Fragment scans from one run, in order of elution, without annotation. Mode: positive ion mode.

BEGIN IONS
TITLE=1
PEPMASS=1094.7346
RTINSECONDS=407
438.2963 100
439.2995 24
440.3034 4
875.5854 22
876.5900 11
877.5933 3
END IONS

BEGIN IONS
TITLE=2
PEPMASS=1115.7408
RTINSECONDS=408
438.2282 3
438.2975 100
439.3011 23
440.3038 5
480.3083 23
481.3104 8
875.5839 9
876.5940 5
917.5992 5
END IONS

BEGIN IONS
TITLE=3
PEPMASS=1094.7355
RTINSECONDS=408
438.2969 100
439.2999 25
440.3035 4
875.5863 21
876.5894 11
877.5939 3
END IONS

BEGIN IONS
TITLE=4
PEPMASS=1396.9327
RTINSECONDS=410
522.2343 2
522.3559 100
523.3571 39
524.3557 5
959.6469 9
960.6451 11
961.6592 4
END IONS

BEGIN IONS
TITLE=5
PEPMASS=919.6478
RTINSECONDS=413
104.1073 6
442.3503 8
480.3433 100
481.3468 32
482.3586 15
483.3650 4
END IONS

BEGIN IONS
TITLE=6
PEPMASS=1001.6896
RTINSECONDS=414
104.1066 12
184.0719 7
480.3439 100
481.3485 26
482.3543 8
504.3454 3
520.3334 2
522.3540 95
523.3595 24
524.3613 5
1001.6891 27
END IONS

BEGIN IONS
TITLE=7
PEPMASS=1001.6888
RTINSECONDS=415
104.1069 11
184.0733 7
480.3440 100
481.3471 26
482.3570 11
520.3376 4
522.3546 90
523.3594 22
524.3638 6
583.4379 2
1001.6911 31
END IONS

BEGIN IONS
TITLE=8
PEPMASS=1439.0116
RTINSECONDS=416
104.1108 5
464.3115 15
465.3165 4
480.2719 4
480.3411 100
481.3515 27
482.3544 11
496.3370 8
502.3249 5
510.3526 12
511.3699 4
522.3518 12
523.3536 7
959.6847 49
960.7017 19
961.6945 11
962.6730 5
975.6801 10
END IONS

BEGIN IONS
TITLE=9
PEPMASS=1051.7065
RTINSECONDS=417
104.1071 30
184.0731 7
281.0627 4
480.3438 100
481.2159 3
481.3473 25
482.3553 14
483.3605 4
494.3873 5
502.3191 11
504.3454 6
554.3788 6
570.3572 5
572.2759 4
572.3702 81
573.3231 4
573.3754 21
1051.7091 20
END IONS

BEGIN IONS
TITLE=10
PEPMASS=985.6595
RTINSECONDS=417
104.1055 31
184.0700 20
443.2505 9
480.3456 53
481.3470 13
482.3537 7
502.3238 66
503.3314 21
504.3323 12
505.3493 6
510.3578 20
511.3686 8
518.3378 4
520.3447 7
522.3544 100
523.3627 18
524.3606 5
544.3374 5
END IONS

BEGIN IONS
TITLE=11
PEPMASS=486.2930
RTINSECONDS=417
86.0964 7
95.0852 5
98.9834 20
104.1077 25
105.1105 20
106.1122 5
124.9988 18
155.0099 19
173.0194 7
176.9918 5
184.0733 37
185.0750 18
239.2335 4
257.2513 5
313.2727 100
314.2762 27
443.2514 6
483.3603 8
END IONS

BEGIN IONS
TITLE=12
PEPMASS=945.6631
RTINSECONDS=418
104.1064 8
464.3113 8
480.3438 100
481.3464 27
482.3586 13
483.3636 6
496.3456 2
502.3283 2
END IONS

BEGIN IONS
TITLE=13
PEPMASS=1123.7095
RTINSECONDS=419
104.1080 6
480.2896 5
480.3430 100
481.3476 19
482.3540 13
483.3586 5
522.3566 9
644.3828 6
688.3523 2
END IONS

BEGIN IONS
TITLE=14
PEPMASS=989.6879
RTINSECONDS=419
104.1059 14
184.0713 18
443.2480 17
480.3397 88
481.3439 32
482.3593 16
496.3320 22
502.3250 100
503.3252 37
504.3397 27
505.3466 14
506.3355 9
507.2761 18
508.3802 21
510.3590 16
518.3329 9
522.3530 95
523.3536 20
END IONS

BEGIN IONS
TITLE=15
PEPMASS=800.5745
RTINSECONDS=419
104.1082 24
105.1096 3
443.2521 42
444.2585 15
445.2654 9
502.2202 2
502.3253 100
503.3283 27
504.3404 23
505.3439 5
END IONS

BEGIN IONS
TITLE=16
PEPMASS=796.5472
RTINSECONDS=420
104.1042 14
110.0641 2
184.0660 5
198.0564 2
328.2724 2
443.1661 3
443.2513 55
444.2552 13
445.2682 3
459.2423 4
502.2351 5
502.3293 100
503.3289 22
504.3404 7
508.3648 3
530.3634 3
END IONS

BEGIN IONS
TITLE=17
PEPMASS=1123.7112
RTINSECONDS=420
104.1050 12
480.2218 3
480.3470 100
481.3493 30
482.3609 14
483.3586 14
502.3345 7
508.3728 5
511.3342 4
518.2999 3
522.3624 3
530.3642 6
531.3478 4
560.3287 4
570.3555 4
644.3699 5
721.5311 4
806.5671 3
END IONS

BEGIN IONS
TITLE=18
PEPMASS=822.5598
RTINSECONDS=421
104.1055 51
184.0697 7
443.2544 47
444.2590 28
445.2632 9
446.2737 9
471.2809 15
472.2847 6
472.3136 6
473.2694 6
480.3405 8
502.3284 100
503.3297 25
504.3363 9
529.3253 6
530.3560 55
531.3651 10
532.3362 10
END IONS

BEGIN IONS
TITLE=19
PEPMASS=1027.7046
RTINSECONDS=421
104.1079 15
184.0747 8
480.3447 100
481.3489 30
482.3543 14
483.3666 3
502.3284 3
508.3795 10
509.3840 2
510.3549 7
518.3224 3
522.3522 4
530.3567 4
532.3359 3
548.3702 71
549.3735 20
550.3779 5
1027.7036 29
END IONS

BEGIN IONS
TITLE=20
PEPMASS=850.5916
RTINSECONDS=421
104.1059 66
105.1085 9
171.1120 5
341.3015 5
471.2813 45
472.2848 14
473.2084 5
473.2636 27
474.2730 6
480.3563 6
528.3309 9
529.3345 6
530.3547 100
531.3682 24
532.2814 11
532.3386 92
533.3395 12
548.3746 6
END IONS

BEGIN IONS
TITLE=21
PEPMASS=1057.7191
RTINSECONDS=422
104.1052 18
184.0734 9
506.3629 11
507.3658 5
508.3768 65
509.3797 24
510.3546 49
511.3571 16
512.3644 3
530.3616 3
532.3361 3
548.3708 100
549.3764 33
550.3799 7
570.3531 4
1054.7157 3
1055.7394 21
1057.7289 27
END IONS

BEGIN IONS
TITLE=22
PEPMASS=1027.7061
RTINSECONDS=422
104.1059 15
184.0726 7
480.3445 100
481.3481 29
482.3595 15
483.3546 3
506.3560 9
508.3723 6
509.3773 4
510.3506 5
518.3161 3
519.3204 3
522.3499 7
530.3595 6
548.3722 75
549.3696 23
550.3789 5
1027.7034 24
END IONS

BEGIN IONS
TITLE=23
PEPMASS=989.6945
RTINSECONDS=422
104.1058 20
184.0767 5
480.3431 100
481.3446 22
482.3599 16
483.3528 4
496.3335 4
506.3597 17
507.3535 8
508.3750 46
509.3788 11
510.3530 35
511.3616 10
548.3663 10
549.3679 4
986.6985 2
987.7185 9
989.7047 11
END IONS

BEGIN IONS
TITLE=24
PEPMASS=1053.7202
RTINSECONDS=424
104.1074 4
184.0786 6
280.2979 7
341.3069 15
409.2723 6
435.3061 4
436.3104 3
452.3134 100
453.3162 22
454.3260 6
480.3433 5
506.3646 6
508.3773 9
528.3402 4
548.3760 9
570.3412 6
571.3536 5
583.3423 5
END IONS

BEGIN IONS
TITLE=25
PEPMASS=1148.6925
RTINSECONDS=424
104.1037 3
184.0692 8
204.0867 3
207.9983 4
480.3456 8
496.3348 4
544.3298 5
545.3389 5
546.3451 5
548.1758 3
548.2595 6
548.3716 100
549.2780 6
549.3345 4
549.3745 19
550.3555 4
550.4032 4
623.3173 11
END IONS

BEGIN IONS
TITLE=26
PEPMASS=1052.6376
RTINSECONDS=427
104.1065 4
155.0082 13
169.0240 4
216.0589 5
245.1429 5
317.0746 4
318.0636 5
341.3040 58
342.3036 13
435.3123 9
452.3115 100
453.3186 28
480.3533 5
565.3000 7
566.3173 5
570.3451 5
583.3300 10
598.3762 5
END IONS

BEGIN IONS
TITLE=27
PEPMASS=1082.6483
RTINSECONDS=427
104.1085 4
310.3151 2
341.3049 100
342.3102 19
343.3152 4
480.3427 24
481.3441 7
482.3228 49
483.3201 12
598.3771 3
END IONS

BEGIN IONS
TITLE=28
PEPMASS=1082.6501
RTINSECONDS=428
220.0354 5
341.2430 5
341.3011 100
342.3058 28
346.7966 5
480.2854 7
480.3402 55
481.3463 20
482.3236 64
483.3200 10
483.3504 11
484.3243 5
485.2404 4
536.3612 7
544.3381 7
570.3369 4
623.3090 5
628.3918 10
END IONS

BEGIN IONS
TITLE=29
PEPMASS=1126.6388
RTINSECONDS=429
106.0480 9
130.0848 3
260.0536 3
341.3039 57
342.3080 13
343.3089 3
354.2994 4
421.2727 17
422.2739 3
508.3026 27
509.3025 6
522.3476 3
524.3365 7
526.3134 100
527.2637 2
527.3170 30
528.3155 6
END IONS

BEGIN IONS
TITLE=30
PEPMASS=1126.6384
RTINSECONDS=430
88.0412 3
106.0489 12
260.0542 4
341.3039 49
342.3076 10
343.3069 2
354.3002 5
421.2683 25
422.2799 3
508.3024 29
509.3029 10
524.3277 3
526.2260 2
526.3120 100
527.3154 27
528.3152 4
END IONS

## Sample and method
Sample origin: Mus musculus
Instrument: maXis
Background: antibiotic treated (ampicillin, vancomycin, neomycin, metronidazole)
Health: healthy
Treatment: gavage of Tyrosocholic acid
Extract: methanol-water (7:3)
Material: stomach
Method: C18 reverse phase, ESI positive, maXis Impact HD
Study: Antibiotic Mice All Tissue
